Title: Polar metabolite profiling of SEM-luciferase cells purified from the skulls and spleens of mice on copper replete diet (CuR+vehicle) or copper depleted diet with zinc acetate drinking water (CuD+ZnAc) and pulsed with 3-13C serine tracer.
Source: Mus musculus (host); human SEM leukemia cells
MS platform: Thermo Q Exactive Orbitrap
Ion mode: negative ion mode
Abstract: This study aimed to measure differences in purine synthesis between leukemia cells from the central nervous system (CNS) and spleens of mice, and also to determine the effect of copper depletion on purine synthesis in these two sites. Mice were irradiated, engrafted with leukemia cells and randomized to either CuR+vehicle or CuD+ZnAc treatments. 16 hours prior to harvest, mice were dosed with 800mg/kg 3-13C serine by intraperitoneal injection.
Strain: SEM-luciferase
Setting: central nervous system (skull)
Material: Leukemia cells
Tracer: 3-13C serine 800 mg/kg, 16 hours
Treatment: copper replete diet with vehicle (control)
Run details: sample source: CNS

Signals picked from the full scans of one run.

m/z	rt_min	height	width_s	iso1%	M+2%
427.942	5.01	3.3e6	47	-	-
213.982	5.01	1.1e6	46	-	-
396.997	5.01	7.4e5	11	-	-
378.972	5.01	7.0e5	13	-	-
395.997	5.03	1.0e6	8	-	-
338.959	5.05	1.5e6	44	-	-
395.170	5.05	1.1e6	13	-	-
205.160	5.05	9.4e5	21	-	-
204.086	5.07	2.4e6	21	-	-
262.989	5.09	1.2e6	38	-	-
180.988	5.09	8.5e5	10	-	-
735.177	5.11	1.2e6	29	-	-
168.046	5.11	1.0e6	8	-	-
138.969	5.11	7.2e5	8	-	-
815.927	5.11	6.9e5	13	-	-
119.035	5.13	4.8e5	10	-	-
233.977	5.15	9.9e5	35	-	-
199.991	5.15	7.8e5	10	-	-
88.217	5.15	4.4e5	18	-	-
159.030	5.16	2.2e6	23	-	-
187.043	5.16	1.1e6	8	-	-
790.972	5.18	1.5e6	17	-	-
138.988	5.18	1.3e6	5	-	-
218.990	5.18	8.7e5	8	-	-
212.018	5.18	7.6e5	8	-	-
277.991	5.20	2.0e6	8	-	-
396.997	5.20	6.4e5	16	-	-
416.948	5.22	4.6e6	101	-	-
594.980	5.22	1.8e6	68	-	-
395.943	5.22	1.3e6	28	-	-
243.991	5.22	8.1e5	15	-	-
156.996	5.22	5.2e5	11	-	-
791.002	5.24	1.8e6	47	-	-
378.973	5.24	6.2e5	11	-	-
136.994	5.24	5.9e5	10	-	-
141.020	5.26	3.1e6	8	-	-
173.010	5.26	2.9e6	7	-	-
167.989	5.26	5.4e5	14	-	-
99.009	5.28	1.9e6	9	-	-
152.985	5.28	8.1e5	22	-	-
220.974	5.28	4.2e5	18	-	-
759.975	5.32	3.8e6	77	-	-
111.009	5.34	3.6e6	8	-	-
256.238	5.34	5.3e5	15	-	-
394.917	5.36	1.2e6	22	-	-
377.055	5.36	1.1e6	18	-	-
343.968	5.36	1.1e6	24	-	-
270.043	5.36	1.0e6	30	-	-
232.986	5.36	6.8e5	16	-	-
625.953	5.36	6.5e5	40	-	-
693.130	5.36	5.2e5	12	-	-
306.972	5.38	1.0e6	9	-	-
261.991	5.38	7.0e5	10	-	-
257.956	5.38	6.5e5	5	-	-
219.983	5.38	5.4e5	12	-	-
395.031	5.38	5.2e5	7	-	-
258.092	5.39	1.0e6	20	-	-
221.082	5.39	5.1e5	10	-	-
140.990	5.39	4.0e5	7	-	-
257.997	5.41	4.2e6	16	-	-
122.025	5.41	8.0e5	28	-	-
156.001	5.41	7.8e5	22	-	-
124.994	5.43	1.7e6	15	-	-
283.988	5.43	1.1e6	16	-	-
394.909	5.43	9.4e5	8	-	-
492.933	5.43	8.5e5	25	-	-
394.879	5.43	6.0e5	12	-	-
76.748	5.43	4.0e5	25	-	-
394.752	5.45	1.9e6	23	-	-
112.012	5.45	5.9e5	22	-	-
212.018	5.45	5.7e5	13	-	-
154.996	5.47	6.9e5	15	-	-
205.160	5.47	5.4e5	10	-	-
146.046	5.47	5.3e5	8	-	-
85.030	5.49	2.6e6	12	-	-
216.016	5.49	1.7e6	28	-	-
263.042	5.49	1.7e6	28	-	-
406.995	5.49	6.8e5	7	-	-
245.016	5.49	6.7e5	21	-	-
131.091	5.49	4.4e5	15	-	-
154.982	5.49	4.3e5	28	-	-
163.062	5.51	1.4e6	21	-	-
146.083	5.51	1.0e6	23	-	-
417.951	5.51	8.0e5	35	-	-
378.972	5.51	6.7e5	47	-	-
152.036	5.51	4.3e5	12	-	-
102.020	5.53	2.2e6	28	-	-
288.042	5.53	9.0e5	24	-	-
372.959	5.53	8.5e5	47	-	-
246.986	5.53	6.7e5	5	-	-
194.012	5.53	6.1e5	15	-	-
202.988	5.53	4.7e5	9	-	-
223.083	5.55	2.5e6	18	-	-
276.017	5.55	1.9e6	92	-	-
395.174	5.55	1.5e6	15	-	-
91.717	5.55	7.9e5	33	-	-
364.053	5.55	7.6e5	5	-	-
174.984	5.55	5.2e5	7	-	-
146.018	5.55	3.8e5	17	-	-
407.028	5.55	3.7e5	9	-	-
415.010	5.57	1.2e6	24	-	-
106.996	5.59	2.4e6	10	-	-
347.027	5.59	1.4e6	20	-	-
281.052	5.59	1.4e6	24	-	-
394.761	5.61	1.1e6	8	-	-
338.959	5.61	6.9e5	17	-	-
605.005	5.61	5.1e5	16	-	-
198.002	5.61	3.9e5	9	-	-
335.017	5.61	3.7e5	14	-	-
170.009	5.61	3.2e5	17	-	-
98.994	5.61	2.9e5	25	-	-
584.979	5.62	1.6e6	45	-	-
128.072	5.62	1.2e6	21	-	-
217.021	5.62	7.7e5	13	-	-
425.005	5.62	7.4e5	20	-	-
517.214	5.62	4.5e5	7	-	-
156.996	5.62	3.9e5	7	-	-
136.993	5.62	3.0e5	23	-	-
139.990	5.64	2.7e6	15	-	-
148.034	5.64	5.1e5	18	-	-
273.006	5.64	5.0e5	15	-	-
219.015	5.66	7.3e5	25	-	-
396.998	5.66	4.7e5	12	-	-
210.983	5.66	4.3e5	9	-	-
97.041	5.66	3.3e5	7	-	-
174.003	5.66	3.2e5	15	-	-
555.023	5.68	1.2e6	46	-	-
307.049	5.68	6.8e5	24	-	-
83.025	5.68	6.0e5	124	-	-
228.994	5.68	5.2e5	7	-	-
726.997	5.68	4.9e5	13	-	-
198.987	5.68	3.4e5	12	-	-
818.596	5.68	3.3e5	28	-	-
608.977	5.68	3.1e5	8	-	-
394.753	5.70	1.2e6	28	-	-
306.968	5.70	1.0e6	10	-	-
316.041	5.70	5.7e5	43	-	-
218.104	5.70	4.8e5	17	-	-
381.032	5.70	4.4e5	8	-	-
114.020	5.70	4.4e5	15	-	-
87.045	5.70	2.2e5	9	-	-
363.998	5.72	2.9e6	85	-	-
537.010	5.72	7.5e5	22	-	-
106.996	5.74	1.7e6	7	-	-
593.984	5.74	4.1e5	13	-	-
410.962	5.76	6.1e5	13	-	-
258.092	5.76	3.8e5	16	-	-
199.171	5.76	3.0e5	22	-	-
834.906	5.78	4.9e5	23	-	-
257.997	5.80	2.2e6	14	-	-
288.042	5.80	1.3e6	6	-	-
394.924	5.80	1.2e6	26	-	-
395.997	5.80	1.1e6	16	-	-
395.942	5.80	7.5e5	22	-	-
277.997	5.80	6.5e5	13	-	-
395.062	5.80	5.1e5	8	-	-
156.002	5.80	4.8e5	29	-	-
91.718	5.80	3.8e5	17	-	-
418.944	5.80	3.8e5	9	-	-
118.015	5.80	3.4e5	15	-	-
78.906	5.80	3.0e5	13	-	-
152.036	5.82	4.2e5	68	-	-
828.899	5.82	3.9e5	5	-	-
284.268	5.84	4.2e5	10	-	-
84.332	5.84	3.3e5	24	-	-
217.084	5.84	3.0e5	16	-	-
432.922	5.86	3.8e5	16	-	-
532.965	5.86	3.8e5	22	-	-
247.978	5.86	1.9e5	11	-	-
117.075	5.87	2.3e6	29	-	-
115.077	5.87	3.9e5	24	-	-
129.092	5.87	1.9e5	6	-	-
122.086	5.89	3.0e6	28	-	-
585.982	5.89	5.0e5	23	-	-
191.040	5.89	3.5e5	15	-	-
165.077	5.91	1.1e6	25	-	-
145.051	5.91	2.4e5	8	-	-
112.988	5.93	3.7e6	8	-	-
292.032	5.93	3.9e5	13	-	-
246.024	5.93	2.8e5	5	-	-
164.018	5.95	3.8e5	10	-	-
512.957	5.95	2.8e5	5	-	-
141.017	5.97	2.1e6	26	-	-
719.040	5.97	4.4e5	11	-	-
310.978	5.97	2.6e5	10	-	-
269.213	5.97	2.3e5	7	-	-
121.030	5.99	1.7e6	66	-	-
127.004	5.99	1.4e6	33	-	-
495.978	5.99	5.3e5	24	-	-
116.061	5.99	3.9e5	15	-	-
113.000	5.99	2.0e5	14	-	-
172.026	6.01	2.0e6	14	-	-
106.041	6.01	6.2e5	7	-	-
173.027	6.01	5.5e5	11	-	-
115.053	6.01	3.3e5	10	-	-
201.114	6.01	2.9e5	5	-	-
116.075	6.01	2.9e5	7	-	-
120.070	6.03	2.1e6	25	-	-
523.077	6.03	1.2e6	11	-	-
588.993	6.03	8.5e5	11	-	-
